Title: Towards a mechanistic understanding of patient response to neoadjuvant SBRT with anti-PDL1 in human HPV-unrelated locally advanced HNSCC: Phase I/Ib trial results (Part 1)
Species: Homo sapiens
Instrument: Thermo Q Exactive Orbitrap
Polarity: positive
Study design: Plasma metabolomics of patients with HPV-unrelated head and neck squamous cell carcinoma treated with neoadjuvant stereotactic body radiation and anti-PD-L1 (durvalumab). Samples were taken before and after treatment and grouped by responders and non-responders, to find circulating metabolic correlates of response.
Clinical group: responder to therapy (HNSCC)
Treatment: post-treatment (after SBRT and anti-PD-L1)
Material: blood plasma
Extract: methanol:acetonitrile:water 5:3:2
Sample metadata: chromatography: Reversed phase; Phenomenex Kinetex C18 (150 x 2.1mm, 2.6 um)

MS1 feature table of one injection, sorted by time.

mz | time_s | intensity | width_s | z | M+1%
139.988 | 203 | 2.5e4 | 5 | - | -
178.991 | 203 | 1.5e4 | 3 | - | -
132.066 | 204 | 1.9e4 | 5 | - | -
83.073 | 204 | 3.0e4 | 8 | - | -
114.079 | 204 | 2.2e4 | 20 | - | -
125.095 | 204 | 2.0e4 | 2 | - | -
130.098 | 205 | 2.4e4 | 15 | - | -
158.154 | 205 | 1.6e4 | 7 | - | -
86.037 | 205 | 3.4e4 | 11 | - | -
155.118 | 205 | 4.1e4 | 23 | - | -
194.104 | 205 | 3.0e4 | 7 | - | -
166.134 | 205 | 2.7e4 | 8 | - | -
110.522 | 205 | 2.6e4 | 4 | - | -
88.096 | 205 | 2.1e4 | 4 | - | -
297.082 | 206 | 1.1e5 | 32 | - | -
198.107 | 206 | 3.8e4 | 26 | - | -
161.078 | 206 | 3.5e4 | 2 | - | -
611.167 | 206 | 3.0e4 | 5 | - | -
99.044 | 206 | 1.6e4 | 2 | - | -
100.113 | 206 | 2.8e4 | 6 | - | -
142.089 | 206 | 2.3e4 | 23 | - | -
125.047 | 206 | 2.0e4 | 4 | - | -
310.310 | 206 | 6.7e4 | 2 | - | -
82.042 | 206 | 4.5e4 | 5 | - | -
206.104 | 207 | 1.6e5 | 32 | - | -
181.072 | 207 | 1.4e5 | 26 | - | -
181.108 | 207 | 1.0e5 | 28 | - | -
139.061 | 207 | 9.8e4 | 27 | - | -
170.056 | 207 | 6.3e4 | 27 | - | -
166.061 | 207 | 6.2e4 | 22 | - | -
97.053 | 207 | 5.5e4 | 6 | - | -
167.056 | 207 | 5.2e4 | 20 | - | -
122.035 | 207 | 5.0e4 | 5 | - | -
192.088 | 207 | 4.7e4 | 8 | - | -
169.072 | 207 | 4.7e4 | 10 | - | -
82.639 | 207 | 4.3e4 | 3 | - | -
139.123 | 207 | 4.1e4 | 6 | - | -
150.086 | 207 | 4.0e4 | 28 | - | -
155.056 | 207 | 2.9e4 | 19 | - | -
108.045 | 207 | 2.7e4 | 26 | - | -
233.138 | 207 | 2.4e4 | 2 | - | -
228.124 | 207 | 2.1e4 | 2 | - | -
98.097 | 207 | 2.1e4 | 5 | - | -
177.109 | 207 | 1.9e4 | 6 | - | -
195.088 | 207 | 1.7e5 | 34 | - | -
176.093 | 207 | 1.4e5 | 22 | - | -
163.061 | 207 | 1.2e5 | 21 | - | -
133.051 | 207 | 1.1e5 | 22 | - | -
152.118 | 207 | 8.9e4 | 28 | - | -
190.072 | 207 | 8.8e4 | 31 | - | -
139.050 | 207 | 7.4e4 | 22 | - | -
355.070 | 207 | 7.0e4 | 27 | - | -
162.077 | 207 | 6.0e4 | 23 | - | -
215.128 | 207 | 5.2e4 | 11 | - | -
224.063 | 207 | 5.1e4 | 36 | - | -
520.139 | 207 | 4.8e4 | 42 | - | -
594.158 | 207 | 4.4e4 | 18 | 1 | 49
149.046 | 207 | 4.4e4 | 26 | - | -
186.087 | 207 | 4.3e4 | 11 | - | -
192.101 | 207 | 4.0e4 | 5 | - | -
83.041 | 207 | 3.6e4 | 3 | - | -
537.149 | 207 | 3.5e4 | 29 | - | -
125.035 | 207 | 3.5e4 | 28 | - | -
166.081 | 207 | 2.9e4 | 11 | - | -
259.130 | 207 | 2.8e4 | 7 | - | -
203.112 | 207 | 2.7e4 | 9 | - | -
250.093 | 207 | 2.7e4 | 4 | - | -
221.103 | 207 | 2.5e4 | 6 | - | -
152.071 | 207 | 2.4e4 | 5 | - | -
178.117 | 207 | 2.0e4 | 3 | - | -
173.082 | 207 | 1.4e5 | 26 | - | -
154.990 | 207 | 8.7e4 | 2 | - | -
162.066 | 207 | 6.5e4 | 24 | - | -
463.130 | 207 | 5.8e4 | 38 | - | -
147.079 | 207 | 5.3e4 | 17 | - | -
189.077 | 207 | 5.2e4 | 14 | - | -
154.086 | 207 | 3.6e4 | 22 | - | -
148.051 | 207 | 2.8e4 | 16 | - | -
151.087 | 207 | 2.8e4 | 8 | - | -
217.120 | 207 | 2.3e4 | 5 | - | -
102.068 | 207 | 2.3e4 | 4 | - | -
142.050 | 207 | 2.2e4 | 5 | - | -
256.263 | 207 | 2.1e4 | 7 | - | -
135.092 | 207 | 2.0e4 | 4 | - | -
99.069 | 207 | 1.8e4 | 3 | - | -
104.108 | 208 | 2.8e5 | 1 | - | -
164.095 | 208 | 3.0e4 | 6 | - | -
146.118 | 208 | 2.8e4 | 4 | - | -
114.030 | 208 | 2.7e4 | 7 | - | -
115.123 | 208 | 2.1e4 | 3 | - | -
119.046 | 208 | 1.9e4 | 9 | - | -
116.107 | 208 | 3.4e4 | 32 | - | -
146.071 | 209 | 9.6e4 | 12 | - | -
109.064 | 209 | 6.5e4 | 25 | - | -
155.082 | 209 | 4.1e4 | 33 | - | -
143.045 | 209 | 3.7e4 | 32 | - | -
112.040 | 209 | 3.5e4 | 33 | - | -
108.064 | 209 | 3.3e4 | 15 | - | -
149.071 | 209 | 2.3e4 | 28 | - | -
101.035 | 209 | 3.7e5 | 32 | - | -
